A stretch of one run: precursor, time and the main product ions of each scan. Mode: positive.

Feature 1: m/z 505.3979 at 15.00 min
strong (>30%): 445.3395 487.3671 488.3811 496.8576 497.4973
medium (5-30%): 417.3550 427.1269 428.9743 446.0092 447.3156

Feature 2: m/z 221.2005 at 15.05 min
strong (>30%): 203.0819
medium (5-30%): 136.0742 151.0169 160.9897 163.0926 175.2140 177.1301 179.0986 193.1086 204.0409

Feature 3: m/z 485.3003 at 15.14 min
strong (>30%): 425.2504 427.1851 467.2744 468.3235
medium (5-30%): 353.0935 355.2281 359.2796 397.2688 466.6561 476.7218

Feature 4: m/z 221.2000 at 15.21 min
strong (>30%): 203.0830
medium (5-30%): 149.1513 159.1794 161.1132 162.0571 163.1150 175.1406 179.1872 193.1542 204.2056

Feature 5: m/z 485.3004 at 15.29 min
strong (>30%): 123.0415 164.9197 181.0836 195.0979 209.0783 223.0934 239.1248 253.1409 329.1743 353.1915

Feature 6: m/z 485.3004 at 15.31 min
strong (>30%): 353.3183 425.2493 467.3207
medium (5-30%): 355.1977 359.2348 397.3021 411.2325 427.3406 468.3459 477.0724

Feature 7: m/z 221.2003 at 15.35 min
strong (>30%): 163.0307 175.1215 203.0070
medium (5-30%): 109.0548 150.1691 161.0773 165.0977 179.0999 193.1122 204.0543

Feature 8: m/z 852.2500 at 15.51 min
strong (>30%): 355.0419 817.0601
medium (5-30%): 280.9831 356.1710 357.1400 371.0809 445.1116 447.1071 505.0564 579.1573

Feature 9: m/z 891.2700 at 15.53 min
strong (>30%): 327.3409 447.2191 543.2612 649.2819 806.2234 809.5214 831.3239 833.5939 872.9687 873.7199

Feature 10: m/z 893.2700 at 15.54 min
strong (>30%): 541.1628 657.1658 807.7217 813.2565 833.0468 835.1774 874.9325 875.5413
medium (5-30%): 808.7368 876.4681

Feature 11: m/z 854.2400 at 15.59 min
strong (>30%): 357.0543 819.1126
medium (5-30%): 355.0683 356.1163 359.0635 373.0406 431.1567 447.0815 505.0426 837.5946

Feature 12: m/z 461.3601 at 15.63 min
strong (>30%): 85.0635 99.0466 141.0295 155.0255 289.0246 303.0497 307.1613 321.1638
medium (5-30%): 148.9143 443.2477

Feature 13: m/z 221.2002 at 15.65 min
strong (>30%): 203.0906
medium (5-30%): 109.0519 137.1118 161.0667 163.1284 175.1718 177.1865 179.0871 180.1023 204.0585

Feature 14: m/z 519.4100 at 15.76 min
strong (>30%): 501.4435 502.3812
medium (5-30%): 387.2944 434.2431 435.0930 445.3339 459.1866 461.3368 475.2339 484.5172

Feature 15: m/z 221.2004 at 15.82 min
strong (>30%): 203.1528
medium (5-30%): 133.0566 161.0970 162.0432 163.1428 175.1747 177.1577 179.1265 180.0499 193.1640

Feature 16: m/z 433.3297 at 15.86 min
strong (>30%): 85.0595 126.9862 140.9916 148.9903 274.9589 289.0296
medium (5-30%): 99.0216 293.1307 307.1053 415.2327

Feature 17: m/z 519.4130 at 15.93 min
strong (>30%): 501.3791
medium (5-30%): 387.3592 389.2902 431.3875 445.3338 457.2974 459.1989 461.2070 484.1902 502.2572

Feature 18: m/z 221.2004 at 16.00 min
strong (>30%): 175.1390 179.0459 193.0469 203.0688
medium (5-30%): 109.0950 133.1150 149.1834 161.1474 163.1569 204.1118

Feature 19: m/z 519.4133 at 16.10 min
strong (>30%): 501.3421
medium (5-30%): 435.0731 443.1325 457.1733 459.2209 460.3680 461.3589 475.0638 484.4039 502.1116

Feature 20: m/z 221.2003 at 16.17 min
strong (>30%): 203.1196
medium (5-30%): 109.1407 123.1509 161.1078 163.1385 165.1444 175.1747 179.1552 193.0994 204.1949

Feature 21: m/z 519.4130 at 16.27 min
strong (>30%): 501.3372
medium (5-30%): 280.3094 313.1661 389.2631 434.9483 459.2703 461.1542 475.1718 483.2908 502.3350

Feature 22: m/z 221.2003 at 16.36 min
strong (>30%): 203.1069
medium (5-30%): 119.1078 125.0610 137.1591 161.0535 162.0632 163.0803 175.0822 179.1016 203.9893

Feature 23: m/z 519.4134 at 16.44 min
strong (>30%): 501.4206
medium (5-30%): 371.3415 431.3262 445.2900 459.1415 460.2711 461.2065 483.4040 484.3484 502.3224

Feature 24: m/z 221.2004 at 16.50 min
strong (>30%): 203.1464
medium (5-30%): 122.9006 161.1236 163.1429 164.9861 175.1744 176.9866 179.1764 193.1186 203.9928

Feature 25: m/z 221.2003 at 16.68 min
strong (>30%): 203.1190
medium (5-30%): 161.0699 163.0379 164.1849 165.0851 175.0870 177.1023 179.1370 185.1130 193.1580

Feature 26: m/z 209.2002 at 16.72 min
strong (>30%): 149.0014 166.9725 191.0988
medium (5-30%): 113.1215 135.1104 139.1411 152.1655 153.1152 167.8553
weak (<5%): 163.2019

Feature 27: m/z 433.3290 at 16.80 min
strong (>30%): 85.0654 127.0149 141.0378 148.9496 275.0511 289.1000
medium (5-30%): 293.1941 307.1644 415.3157 416.3421

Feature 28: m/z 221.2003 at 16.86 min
strong (>30%): 203.1134
medium (5-30%): 123.0479 149.0557 161.1510 162.0627 164.9960 175.1492 177.1285 179.1317 204.0764

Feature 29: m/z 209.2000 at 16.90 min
strong (>30%): 149.0531 167.0910 191.1350
medium (5-30%): 139.0612 151.0681 152.1794 153.0872 163.1747 181.1770 192.2281

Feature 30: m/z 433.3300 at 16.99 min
strong (>30%): 85.0938 127.0311 141.0190 275.0971 289.0836
medium (5-30%): 148.9967 293.2008 307.1655 415.3032 416.2965

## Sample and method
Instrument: LTQ Velos ETD
Method: LC-MS/MS lipidomics positive mode
Run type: blank
Study: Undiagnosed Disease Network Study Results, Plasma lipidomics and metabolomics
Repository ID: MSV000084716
